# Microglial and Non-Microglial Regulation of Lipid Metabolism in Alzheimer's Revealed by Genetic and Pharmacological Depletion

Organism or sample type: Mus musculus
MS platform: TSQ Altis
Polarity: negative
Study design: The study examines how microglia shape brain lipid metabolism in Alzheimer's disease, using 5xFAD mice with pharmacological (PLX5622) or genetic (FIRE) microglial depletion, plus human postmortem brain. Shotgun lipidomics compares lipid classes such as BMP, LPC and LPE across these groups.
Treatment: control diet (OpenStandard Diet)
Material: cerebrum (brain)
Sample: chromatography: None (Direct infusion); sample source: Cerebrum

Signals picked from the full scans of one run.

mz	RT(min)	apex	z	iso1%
830.6	0.32	4.6e4	-	-
892.0	0.32	4.3e4	-	-
637.6	0.32	4.3e4	-	-
867.8	0.32	4.3e4	-	-
875.5	0.32	4.2e4	-	-
901.9	0.32	4.2e4	1	85
973.9	0.32	4.1e4	-	-
652.3	0.32	3.9e4	-	-
944.6	0.32	3.8e4	-	-
926.6	0.32	3.6e4	-	-
621.7	0.32	3.6e4	-	-
915.5	0.32	3.6e4	-	-
804.1	0.32	3.4e4	-	-
847.2	0.32	3.2e4	-	-
953.2	0.32	3.1e4	-	-
935.7	0.32	2.4e4	-	-
941.2	0.32	1.7e4	-	-
613.3	0.33	6.9e4	1	55
634.4	0.33	6.1e4	-	-
804.9	0.33	6.1e4	-	-
695.5	0.33	6.0e4	-	-
692.5	0.33	5.8e4	-	-
669.2	0.33	5.1e4	-	-
650.7	0.33	4.8e4	-	-
646.4	0.33	4.7e4	-	-
610.8	0.33	4.6e4	-	-
696.4	0.33	4.5e4	-	-
918.1	0.33	4.4e4	-	-
900.4	0.33	4.1e4	-	-
862.9	0.33	3.9e4	-	-
942.5	0.33	3.8e4	-	-
616.5	0.33	3.5e4	-	-
957.5	0.33	3.0e4	-	-
909.1	0.33	2.9e4	-	-
979.0	0.33	2.7e4	-	-
995.2	0.33	2.3e4	-	-
789.8	0.35	7.3e4	-	-
713.5	0.35	7.1e4	1	61
703.3	0.35	7.0e4	-	-
720.8	0.35	6.7e4	-	-
